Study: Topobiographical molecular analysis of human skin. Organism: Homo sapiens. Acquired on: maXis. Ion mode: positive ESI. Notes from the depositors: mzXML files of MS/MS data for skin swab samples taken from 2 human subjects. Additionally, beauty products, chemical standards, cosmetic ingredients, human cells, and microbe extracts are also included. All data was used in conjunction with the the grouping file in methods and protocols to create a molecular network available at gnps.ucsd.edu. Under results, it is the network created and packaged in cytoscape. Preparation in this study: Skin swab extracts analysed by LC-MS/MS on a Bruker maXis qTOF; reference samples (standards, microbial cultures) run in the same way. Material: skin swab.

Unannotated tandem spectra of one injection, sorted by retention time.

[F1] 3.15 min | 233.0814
s (50-100%): 233.078 | w (0-10%): 95.085,101.059,105.031,135.112,137.098,145.094,147.119,150.129,151.117,161.136,172.060,173.132,174.158,197.121,203.149,209.070,213.098

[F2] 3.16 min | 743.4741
s (50-100%): 384.235 | m (10-50%): 382.219,385.238 | w (0-10%): 309.202,362.253,363.256,380.202,383.222,386.240

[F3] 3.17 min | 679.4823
s (50-100%): 362.253 | m (10-50%): 300.216,318.226,326.232,344.244,363.256 | w (0-10%): 95.084,107.085,109.100,121.102,123.118,135.116,189.163,233.188,251.200,282.206,283.212,298.201,301.218,308.224,316.210,319.228,327.236,337.104,340.210,345.247,364.262,365.135

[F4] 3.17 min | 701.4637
s (50-100%): 384.236 | m (10-50%): 338.193,385.237 | w (0-10%): 309.204,326.233,339.195,340.209,362.254,382.221,383.221,386.232

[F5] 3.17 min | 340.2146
s (50-100%): 338.193 | m (10-50%): 163.075,249.185,265.179,320.188,322.194,324.217,338.108 | w (0-10%): 93.070,105.033,112.093,117.000,145.104,161.131,165.127,172.102,187.147,191.140,193.135,197.110,228.122,229.163,251.203,267.191,268.191,325.210,337.107,338.405

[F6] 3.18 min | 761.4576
s (50-100%): 400.201 | m (10-50%): 242.105,270.135,338.200,354.192,398.190,401.204 | w (0-10%): 224.096,238.110,244.116,252.128,254.108,256.119,264.125,268.120,274.130,282.136,288.144,289.145,296.151,302.179,320.186,336.184,339.202,356.211,382.189,399.211,759.430

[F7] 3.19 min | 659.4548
s (50-100%): 298.201 | m (10-50%): 299.206,326.230,340.208,362.250 | w (0-10%): 109.099,110.073,121.100,165.130,210.247,215.190,223.166,224.173,244.148,251.201,270.195,280.194,295.164,337.097,338.195,339.191,341.217,344.240,360.244,370.154,384.237,415.184,656.674

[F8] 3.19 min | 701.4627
s (50-100%): 384.236 | m (10-50%): 338.193,385.239 | w (0-10%): 309.202,310.208,339.197,340.208,341.209,362.254,382.219,383.221,386.238

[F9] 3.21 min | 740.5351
s (50-100%): 362.253,384.236 | m (10-50%): 251.199,326.232,363.256,382.218 | w (0-10%): 95.086,109.100,135.116,159.116,215.177,233.191,234.192,308.220,309.202,327.235,344.243,345.243,360.239,364.264,380.200,383.224,385.236,400.200

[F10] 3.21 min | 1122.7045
s (50-100%): 400.201 | m (10-50%): 401.204,761.445,762.450 | w (0-10%): 338.197,356.213,402.204,404.189,763.452

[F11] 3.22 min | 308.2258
s (50-100%): 233.190 | m (10-50%): 107.084,109.101,111.080,123.116,133.101,135.116,145.101,149.056,149.132,159.117,187.147,205.194,215.180,216.183,234.194,235.195,251.199,252.198,263.200,280.225,291.133 | w (0-10%): 147.116,158.084,160.119,173.135,191.190,250.119

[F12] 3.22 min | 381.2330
s (50-100%): 326.231 | m (10-50%): 109.099,224.092,233.185,242.101,250.103,251.201,252.127,256.124,270.136,300.148,308.224,309.205,320.188,327.235,338.198,344.241,354.191,362.253,379.188 | w (0-10%): 171.096,260.117,264.128,282.140,298.169,307.187,356.208,372.224
